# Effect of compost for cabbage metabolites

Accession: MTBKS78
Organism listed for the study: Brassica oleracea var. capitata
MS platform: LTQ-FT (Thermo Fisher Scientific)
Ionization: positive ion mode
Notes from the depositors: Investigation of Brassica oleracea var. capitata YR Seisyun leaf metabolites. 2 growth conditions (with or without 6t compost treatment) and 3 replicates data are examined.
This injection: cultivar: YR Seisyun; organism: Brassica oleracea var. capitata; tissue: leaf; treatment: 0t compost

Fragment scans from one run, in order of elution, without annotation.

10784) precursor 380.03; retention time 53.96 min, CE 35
strong (>30%): 311.89

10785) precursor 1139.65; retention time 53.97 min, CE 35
strong (>30%): 1081.56 1121.58
weak (<5%): 1010.50 1053.59 1111.86

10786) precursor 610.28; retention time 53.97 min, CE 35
strong (>30%): 397.26 448.22
medium (5-30%): 195.10 236.26 365.19 368.27 398.34 436.13 449.29 549.35 577.31 578.35
weak (<5%): 366.26 592.34

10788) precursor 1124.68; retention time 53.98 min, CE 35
strong (>30%): 1065.68 1066.65
medium (5-30%): 994.53 995.66 1105.66 1106.66
weak (<5%): 863.55 1037.67 1038.58 1095.62 1096.70

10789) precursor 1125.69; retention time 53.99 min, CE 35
strong (>30%): 1066.82 1067.68
medium (5-30%): 996.62 1039.72 1065.95 1106.66 1107.66
weak (<5%): 864.61 995.65 1038.71 1096.60 1097.76

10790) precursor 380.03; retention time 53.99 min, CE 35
strong (>30%): 311.95

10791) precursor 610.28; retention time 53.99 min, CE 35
strong (>30%): 397.22 448.18
medium (5-30%): 195.17 236.25 365.21 368.19 398.26 436.10 449.23 549.36 577.26 578.35
weak (<5%): 366.18 437.22

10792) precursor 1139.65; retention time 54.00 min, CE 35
strong (>30%): 1081.57 1121.62
weak (<5%): 1010.58 1053.58 1111.60

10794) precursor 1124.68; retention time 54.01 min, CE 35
strong (>30%): 1065.66 1066.65
medium (5-30%): 995.55 1105.84 1106.67
weak (<5%): 864.56 994.62 1038.63 1096.68

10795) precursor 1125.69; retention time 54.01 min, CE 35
strong (>30%): 1066.69 1067.64
medium (5-30%): 995.69 1066.08 1106.65 1107.66
weak (<5%): 864.50 899.56 994.96 996.71 1038.61 1039.67 1096.69 1097.66

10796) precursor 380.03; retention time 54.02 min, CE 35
strong (>30%): 311.96

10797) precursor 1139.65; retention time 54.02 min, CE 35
strong (>30%): 1081.60 1121.63
weak (<5%): 1010.52 1053.68 1111.69

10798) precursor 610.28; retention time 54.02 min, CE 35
strong (>30%): 397.24 448.22
medium (5-30%): 195.10 236.17 365.22 366.22 368.13 398.22 436.23 449.24 549.21 577.24 578.36
weak (<5%): 592.27

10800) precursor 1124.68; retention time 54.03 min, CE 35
strong (>30%): 1065.78 1066.68 1106.69
medium (5-30%): 994.57 995.59 1038.66 1105.72
weak (<5%): 863.46 1037.64 1095.68 1096.71

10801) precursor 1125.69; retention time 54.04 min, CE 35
strong (>30%): 1066.61 1067.64
medium (5-30%): 995.61 996.67 1106.64 1107.76
weak (<5%): 864.48 994.85 1038.54 1039.63 1063.73 1096.59 1097.67

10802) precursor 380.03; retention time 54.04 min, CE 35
strong (>30%): 311.94

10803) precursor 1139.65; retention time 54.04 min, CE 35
strong (>30%): 1081.67 1121.67
medium (5-30%): 1010.56 1081.06
weak (<5%): 1053.66 1111.66

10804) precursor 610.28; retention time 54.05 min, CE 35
strong (>30%): 397.24 448.23
medium (5-30%): 195.08 236.22 365.19 368.22 398.25 436.08 449.19 549.33 577.29 578.38
weak (<5%): 366.25 592.28

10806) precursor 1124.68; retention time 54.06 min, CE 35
strong (>30%): 1065.64 1066.67
medium (5-30%): 994.64 995.65 1105.70 1106.65
weak (<5%): 863.42 864.56 1037.66 1038.66 1095.69 1096.66

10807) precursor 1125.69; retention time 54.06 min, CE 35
strong (>30%): 1066.72 1067.63
medium (5-30%): 995.62 1066.06 1106.70 1107.68
weak (<5%): 864.50 996.74 1038.69 1039.69 1062.75 1096.66 1097.70

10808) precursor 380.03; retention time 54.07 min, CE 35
strong (>30%): 311.96
weak (<5%): 311.00

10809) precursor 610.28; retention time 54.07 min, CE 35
strong (>30%): 397.23 448.23
medium (5-30%): 195.08 236.28 365.24 368.20 398.23 436.20 449.30 549.35 577.25 578.31
weak (<5%): 366.20 592.34

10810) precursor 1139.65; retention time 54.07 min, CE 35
strong (>30%): 1081.60 1121.59
weak (<5%): 1010.58 1053.66 1111.74

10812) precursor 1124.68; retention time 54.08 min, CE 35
strong (>30%): 1065.71 1066.63
medium (5-30%): 994.60 995.62 1105.68 1106.67
weak (<5%): 863.52 1037.76 1038.71 1062.72 1095.61 1096.68

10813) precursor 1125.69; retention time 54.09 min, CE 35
strong (>30%): 1066.59 1067.64
medium (5-30%): 1106.65 1107.64
weak (<5%): 995.09 995.71 996.61 1038.71 1096.62

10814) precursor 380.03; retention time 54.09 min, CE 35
strong (>30%): 311.94

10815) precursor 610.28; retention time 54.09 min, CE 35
strong (>30%): 397.22 448.21
medium (5-30%): 195.14 236.21 365.24 368.18 398.22 436.21 449.24 549.34 577.28 578.26
weak (<5%): 366.17 437.28

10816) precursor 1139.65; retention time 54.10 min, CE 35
strong (>30%): 1081.60 1121.63
weak (<5%): 1010.64 1053.62 1111.74

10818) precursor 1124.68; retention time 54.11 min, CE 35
strong (>30%): 1065.63 1066.62
medium (5-30%): 994.52 995.66 1105.63 1106.64
weak (<5%): 863.49 1037.65 1038.66 1095.66 1096.64

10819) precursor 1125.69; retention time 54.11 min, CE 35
strong (>30%): 1066.60 1067.62
medium (5-30%): 995.62 1106.63 1107.65
weak (<5%): 864.56 996.77 1038.72 1039.80 1096.71 1097.72
